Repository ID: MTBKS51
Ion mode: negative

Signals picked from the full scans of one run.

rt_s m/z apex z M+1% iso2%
203 964.117 9.3e1 - - -
204 448.040 3.3e3 - - -
204 449.027 2.4e3 - - -
204 447.685 1.3e3 - - -
204 815.151 7.9e2 1 33 22
204 895.106 6.1e2 1 40 18
204 447.547 5.8e2 - - -
204 389.072 5.6e2 - - -
204 450.045 4.0e2 - - -
204 479.042 3.0e2 1 22 18
204 919.075 1.7e2 1 46 -
204 259.013 1.4e2 - - -
204 933.063 1.3e2 - - -
204 1024.173 1.2e2 1 59 -
204 1397.087 1.2e2 - - -
204 1399.083 9.2e1 1 43 -
204 240.998 7.7e1 - - -
204 390.068 4.2e2 1 14 -
204 948.021 4.0e2 1 45 33
204 917.090 2.1e2 1 45 -
204 949.021 1.7e2 1 81 49
204 463.049 1.5e2 1 21 -
206 451.047 2.0e2 1 20 -
207 223.056 6.6e2 1 14 -
207 385.109 2.5e2 1 16 -
207 137.016 1.2e2 - - -
207 537.199 9.9e1 - - -
209 551.170 7.7e1 - - -
210 160.040 1.0e2 - - -
211 389.074 1.8e2 - - -
213 446.110 2.3e2 - - -
214 755.198 1.9e2 1 29 -
214 191.033 1.0e2 - - -
214 455.094 9.6e1 - - -
214 277.115 7.8e1 - - -
215 323.133 9.3e1 - - -
221 521.195 1.2e2 - - -
221 683.242 9.3e1 - - -
221 447.057 1.2e2 - - -
221 683.252 8.1e1 - - -
222 508.093 2.7e2 - - -
222 455.102 9.0e1 - - -
224 771.191 1.2e3 1 34 -
224 223.060 1.2e2 1 10 -
225 739.199 3.4e3 1 34 -
225 838.137 1.5e2 1 83 26
225 1133.304 1.0e2 - - -
225 742.212 8.9e1 - - -
228 434.051 2.1e3 - - -
228 450.052 5.8e2 1 18 16
228 436.054 4.1e2 1 16 9
228 422.047 2.0e3 - - -
228 423.060 4.9e2 - - -
228 424.053 3.3e2 - - -
229 365.143 1.7e2 1 22 -
229 531.038 1.9e2 1 33 -
230 552.180 1.1e2 - - -
230 386.107 2.1e3 - - -
230 771.225 1.2e3 1 37 11
230 247.057 8.0e2 - - -
230 1210.267 6.7e2 1 95 44
230 387.119 4.5e2 1 19 14
230 206.053 3.8e2 - - -
230 1157.349 3.4e2 - - -
230 769.215 3.2e2 1 44 -
230 325.091 3.1e2 1 18 -
230 265.070 2.9e2 - - -
230 224.063 2.4e2 - - -
230 1596.383 2.1e2 1 69 -
230 421.089 2.0e2 - - -
230 483.082 1.5e2 - - -
230 795.189 1.2e2 - - -
230 807.210 1.1e2 - - -
230 809.191 9.7e1 - - -
230 501.079 9.4e1 - - -
230 870.166 9.4e1 - - -
230 385.577 9.2e1 - - -
230 869.173 9.0e1 - - -
231 824.138 7.8e2 1 48 17
231 190.022 4.6e2 1 17 -
231 871.156 3.9e2 1 47 -
231 164.044 2.7e2 - - -
231 607.160 1.7e2 1 32 -
231 295.082 1.3e2 - - -
231 221.078 1.1e2 - - -
231 860.130 8.9e1 - - -
231 473.082 8.4e1 - - -
231 875.140 7.5e1 - - -
231 551.171 3.9e2 - - -
231 872.148 1.6e2 - - -
232 530.033 3.2e2 - - -
232 593.149 2.4e2 1 30 -
232 581.184 1.2e2 - - -
232 419.130 1.0e2 - - -
233 232.071 3.1e2 - - -
233 468.147 2.5e2 - - -
233 700.221 1.7e2 - - -
233 431.189 1.2e2 - - -
233 477.192 7.9e1 - - -
233 233.069 2.4e2 - - -
